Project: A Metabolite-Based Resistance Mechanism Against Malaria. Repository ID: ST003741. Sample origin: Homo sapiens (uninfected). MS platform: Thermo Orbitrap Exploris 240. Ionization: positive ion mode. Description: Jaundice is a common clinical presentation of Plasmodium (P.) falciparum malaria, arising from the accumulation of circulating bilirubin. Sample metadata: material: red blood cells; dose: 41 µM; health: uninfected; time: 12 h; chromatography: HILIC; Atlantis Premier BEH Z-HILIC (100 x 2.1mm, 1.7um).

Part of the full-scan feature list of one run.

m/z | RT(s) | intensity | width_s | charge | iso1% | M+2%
224.9892 | 1003 | 1.3e5 | 4 | - | - | -
146.1649 | 1003 | 1.3e5 | 13 | - | - | -
839.3868 | 1003 | 1.1e5 | 9 | - | - | -
798.0516 | 1004 | 3.9e5 | 14 | - | - | -
721.1914 | 1004 | 3.8e5 | 10 | - | - | -
894.7607 | 1004 | 3.4e5 | 9 | - | - | -
801.9973 | 1004 | 2.8e5 | 7 | - | - | -
800.7881 | 1004 | 2.2e5 | 11 | - | - | -
723.5262 | 1004 | 1.9e5 | 18 | - | - | -
797.9473 | 1004 | 1.7e5 | 15 | - | - | -
899.0519 | 1004 | 1.6e5 | 7 | - | - | -
851.6042 | 1004 | 1.6e5 | 7 | - | - | -
889.4646 | 1004 | 9.7e4 | 8 | - | - | -
893.2921 | 1005 | 5.0e5 | 6 | - | - | -
843.9434 | 1005 | 4.8e5 | 24 | - | - | -
891.8214 | 1005 | 3.9e5 | 17 | - | - | -
842.3318 | 1005 | 3.5e5 | 15 | 2 | 135 | -
801.5222 | 1005 | 3.0e5 | 10 | - | - | -
760.5496 | 1005 | 3.0e5 | 11 | - | - | -
842.9991 | 1005 | 2.7e5 | 18 | - | - | -
850.1630 | 1005 | 2.7e5 | 9 | - | - | -
893.8199 | 1005 | 2.5e5 | 7 | - | - | -
846.2728 | 1005 | 2.4e5 | 9 | - | - | -
898.6413 | 1005 | 2.3e5 | 8 | - | - | -
894.7021 | 1005 | 2.3e5 | 18 | - | - | -
723.4778 | 1005 | 2.2e5 | 26 | - | - | -
847.3838 | 1005 | 2.2e5 | 10 | - | - | -
804.2620 | 1005 | 2.1e5 | 7 | - | - | -
801.6812 | 1005 | 2.1e5 | 13 | - | - | -
804.1550 | 1005 | 2.1e5 | 8 | - | - | -
722.4760 | 1005 | 2.0e5 | 10 | - | - | -
801.8923 | 1005 | 2.0e5 | 12 | - | - | -
844.2189 | 1005 | 1.8e5 | 21 | - | - | -
852.4354 | 1005 | 1.5e5 | 8 | - | - | -
891.9389 | 1006 | 5.3e5 | 15 | - | - | -
798.4726 | 1006 | 4.8e5 | 8 | - | - | -
800.5780 | 1006 | 2.7e5 | 6 | - | - | -
846.1062 | 1006 | 2.5e5 | 10 | - | - | -
799.7874 | 1006 | 2.4e5 | 10 | - | - | -
840.1056 | 1006 | 2.3e5 | 8 | - | - | -
890.2916 | 1006 | 2.2e5 | 15 | - | - | -
797.6302 | 1006 | 2.2e5 | 10 | - | - | -
846.0516 | 1006 | 2.0e5 | 21 | 3 | 101 | -
846.3295 | 1006 | 1.7e5 | 7 | 3 | 76 | -
887.9348 | 1006 | 1.3e5 | 13 | - | - | -
794.2612 | 1006 | 1.2e5 | 12 | - | - | -
798.3677 | 1007 | 5.7e5 | 20 | - | - | -
798.4204 | 1007 | 5.6e5 | 13 | - | - | -
844.9408 | 1007 | 4.2e5 | 6 | - | - | -
758.4501 | 1007 | 2.6e5 | 13 | - | - | -
838.0523 | 1007 | 2.6e5 | 5 | - | - | -
760.5983 | 1007 | 2.2e5 | 18 | - | - | -
885.6875 | 1007 | 1.8e5 | 5 | - | - | -
894.9372 | 1007 | 1.8e5 | 7 | - | - | -
797.7883 | 1007 | 1.7e5 | 26 | - | - | -
838.3841 | 1007 | 1.4e5 | 8 | - | - | -
804.4178 | 1007 | 1.4e5 | 18 | - | - | -
845.3858 | 1007 | 1.2e5 | 6 | - | - | -
885.6338 | 1007 | 1.0e5 | 9 | - | - | -
891.8799 | 1008 | 4.3e5 | 15 | - | - | -
800.6822 | 1008 | 2.9e5 | 10 | - | - | -
842.1649 | 1008 | 2.3e5 | 30 | - | - | -
891.6452 | 1008 | 2.2e5 | 20 | - | - | -
758.6496 | 1008 | 2.0e5 | 11 | 2 | 105 | -
756.3481 | 1008 | 1.9e5 | 8 | - | - | -
859.5644 | 1008 | 1.9e5 | 15 | - | - | -
846.5509 | 1008 | 1.8e5 | 10 | - | - | -
805.6331 | 1008 | 1.8e5 | 28 | - | - | -
850.1088 | 1008 | 1.7e5 | 18 | - | - | -
888.4087 | 1008 | 1.7e5 | 9 | - | - | -
837.3838 | 1008 | 1.5e5 | 6 | - | - | -
892.1743 | 1009 | 5.7e5 | 16 | - | - | -
800.4722 | 1009 | 3.1e5 | 14 | - | - | -
757.0005 | 1009 | 2.6e5 | 8 | - | - | -
848.1607 | 1009 | 2.5e5 | 8 | - | - | -
848.4958 | 1009 | 1.4e5 | 13 | - | - | -
794.9979 | 1009 | 1.2e5 | 11 | - | - | -
756.5991 | 1009 | 1.2e5 | 8 | - | - | -
885.5199 | 1009 | 1.2e5 | 9 | - | - | -
794.7886 | 1010 | 2.1e5 | 7 | - | - | -
841.9998 | 1010 | 2.0e5 | 15 | - | - | -
795.5244 | 1010 | 1.8e5 | 8 | - | - | -
794.1022 | 1010 | 1.7e5 | 17 | - | - | -
801.2588 | 1010 | 1.6e5 | 21 | - | - | -
837.4411 | 1010 | 1.0e5 | 4 | - | - | -
843.1093 | 1011 | 3.2e5 | 7 | - | - | -
844.7180 | 1011 | 3.2e5 | 6 | - | - | -
76.0391 | 1011 | 2.4e5 | 483 | - | - | -
795.3145 | 1011 | 2.3e5 | 14 | - | - | -
844.2735 | 1011 | 2.0e5 | 14 | - | - | -
850.2770 | 1011 | 1.9e5 | 10 | - | - | -
839.7203 | 1011 | 1.9e5 | 5 | - | - | -
843.0540 | 1011 | 1.9e5 | 9 | - | - | -
895.8178 | 1011 | 1.3e5 | 7 | - | - | -
839.3315 | 1011 | 1.3e5 | 12 | - | - | -
805.4755 | 1011 | 7.8e4 | 6 | - | - | -
799.5269 | 1012 | 5.7e5 | 12 | - | - | -
723.4301 | 1012 | 2.6e5 | 9 | - | - | -
845.5507 | 1012 | 1.7e5 | 9 | - | - | -
895.4640 | 1012 | 1.3e5 | 6 | - | - | -
887.9976 | 1013 | 1.7e5 | 10 | - | - | -
796.0509 | 1013 | 1.6e5 | 17 | - | - | -
885.4642 | 1013 | 1.3e5 | 8 | - | - | -
797.7356 | 1013 | 1.2e5 | 6 | - | - | -
894.4058 | 1014 | 2.0e5 | 19 | - | - | -
796.4728 | 1014 | 1.6e5 | 7 | - | - | -
843.2182 | 1014 | 1.5e5 | 15 | - | - | -
188.1277 | 1014 | 1.3e5 | 36 | - | - | -
839.3848 | 1014 | 1.3e5 | 9 | - | - | -
805.8361 | 1014 | 1.0e5 | 7 | - | - | -
794.2063 | 1014 | 9.2e4 | 8 | - | - | -
891.3515 | 1014 | 1.6e5 | 7 | - | - | -
758.7503 | 1014 | 1.5e5 | 8 | - | - | -
894.5855 | 1014 | 1.4e5 | 13 | - | - | -
848.2154 | 1014 | 1.3e5 | 10 | - | - | -
759.2514 | 1015 | 4.3e5 | 6 | 1 | 41 | -
723.3831 | 1015 | 3.6e5 | 10 | - | - | -
843.3873 | 1015 | 3.1e5 | 29 | - | - | -
797.8413 | 1015 | 1.9e5 | 29 | - | - | -
794.8407 | 1015 | 1.7e5 | 17 | - | - | -
896.7585 | 1015 | 1.4e5 | 12 | - | - | -
893.8783 | 1015 | 1.3e5 | 6 | - | - | -
896.5811 | 1015 | 1.2e5 | 14 | - | - | -
843.1648 | 1015 | 1.0e5 | 9 | - | - | -
842.1098 | 1016 | 2.4e5 | 5 | - | - | -
721.0961 | 1016 | 2.1e5 | 21 | - | - | -
803.5771 | 1016 | 1.8e5 | 6 | - | - | -
844.1635 | 1016 | 1.8e5 | 19 | - | - | -
887.4666 | 1016 | 1.7e5 | 19 | - | - | -
170.1172 | 1016 | 1.7e5 | 39 | - | - | -
857.0668 | 1016 | 1.3e5 | 18 | - | - | -
847.8304 | 1016 | 1.2e5 | 7 | - | - | -
897.2850 | 1016 | 1.2e5 | 6 | - | - | -
845.6627 | 1016 | 1.1e5 | 21 | - | - | -
795.3655 | 1016 | 1.1e5 | 5 | - | - | -
845.8282 | 1016 | 1.0e5 | 6 | - | - | -
190.1256 | 1016 | 7.2e4 | 14 | - | - | -
838.6649 | 1017 | 1.7e5 | 14 | - | - | -
839.5538 | 1017 | 1.7e5 | 13 | - | - | -
891.5276 | 1017 | 1.6e5 | 19 | - | - | -
798.9468 | 1017 | 1.6e5 | 37 | - | - | -
802.2078 | 1017 | 1.2e5 | 12 | - | - | -
838.4965 | 1017 | 8.3e4 | 11 | - | - | -
798.0520 | 1018 | 3.8e5 | 5 | - | - | -
802.1538 | 1018 | 1.3e5 | 9 | - | - | -
795.2613 | 1018 | 1.2e5 | 12 | - | - | -
794.5239 | 1018 | 1.2e5 | 11 | - | - | -
896.4073 | 1018 | 1.0e5 | 6 | - | - | -
837.4962 | 1018 | 9.7e4 | 7 | - | - | -
798.7895 | 1018 | 9.4e4 | 10 | - | - | -
795.5773 | 1018 | 8.7e4 | 4 | - | - | -
614.1619 | 1018 | 6.7e4 | 6 | - | - | -
890.3510 | 1019 | 2.5e5 | 31 | - | - | -
796.3146 | 1019 | 2.5e5 | 24 | - | - | -
894.2311 | 1019 | 1.8e5 | 6 | - | - | -
887.3490 | 1019 | 1.7e5 | 17 | - | - | -
802.3658 | 1019 | 1.5e5 | 12 | - | - | -
721.5253 | 1019 | 1.5e5 | 16 | - | - | -
756.3484 | 1019 | 1.1e5 | 6 | - | - | -
93.4697 | 1019 | 1.0e5 | 36 | - | - | -
794.3138 | 1019 | 9.5e4 | 14 | - | - | -
799.1056 | 1020 | 4.2e5 | 13 | - | - | -
798.3150 | 1020 | 2.7e5 | 9 | - | - | -
794.1558 | 1020 | 1.5e5 | 11 | - | - | -
225.1263 | 1020 | 1.5e5 | 44 | - | - | -
805.5813 | 1020 | 1.3e5 | 7 | - | - | -
344.2272 | 1020 | 7.0e4 | 11 | - | - | -
844.8298 | 1021 | 2.6e5 | 8 | - | - | -
894.4661 | 1021 | 2.3e5 | 13 | - | - | -
846.8843 | 1021 | 1.4e5 | 5 | - | - | -
805.6352 | 1021 | 1.2e5 | 18 | - | - | -
896.7021 | 1021 | 1.2e5 | 11 | - | - | -
847.9414 | 1021 | 1.2e5 | 14 | - | - | -
837.3865 | 1021 | 1.2e5 | 7 | - | - | -
86.0962 | 1021 | 8.6e4 | 75 | - | - | -
114.0910 | 1021 | 7.8e4 | 10 | - | - | -
757.0507 | 1022 | 3.7e5 | 14 | - | - | -
721.4301 | 1022 | 2.8e5 | 29 | - | - | -
723.2397 | 1022 | 2.7e5 | 6 | - | - | -
846.8298 | 1022 | 2.0e5 | 29 | - | - | -
714.6416 | 1022 | 2.0e5 | 29 | - | - | -
839.2772 | 1022 | 2.0e5 | 6 | 2 | 76 | -
802.2605 | 1022 | 1.7e5 | 16 | - | - | -
887.4081 | 1022 | 1.6e5 | 14 | - | - | -
896.8193 | 1022 | 1.2e5 | 9 | - | - | -
845.2210 | 1022 | 1.1e5 | 6 | - | - | -
760.1985 | 1022 | 1.0e5 | 16 | - | - | -
803.4699 | 1022 | 1.0e5 | 8 | - | - | -
892.5869 | 1022 | 9.2e4 | 12 | - | - | -
352.2451 | 1022 | 6.7e4 | 6 | - | - | -
839.1653 | 1023 | 2.5e5 | 5 | - | - | -
894.0543 | 1023 | 2.0e5 | 12 | - | - | -
799.9447 | 1023 | 1.9e5 | 29 | - | - | -
889.9980 | 1023 | 1.9e5 | 40 | - | - | -
838.4423 | 1023 | 1.6e5 | 9 | - | - | -
759.0991 | 1023 | 1.6e5 | 10 | - | - | -
799.8398 | 1023 | 1.6e5 | 9 | - | - | -
756.9496 | 1023 | 1.2e5 | 19 | - | - | -
845.1636 | 1023 | 1.1e5 | 12 | - | - | -
795.3114 | 1023 | 8.6e4 | 9 | - | - | -
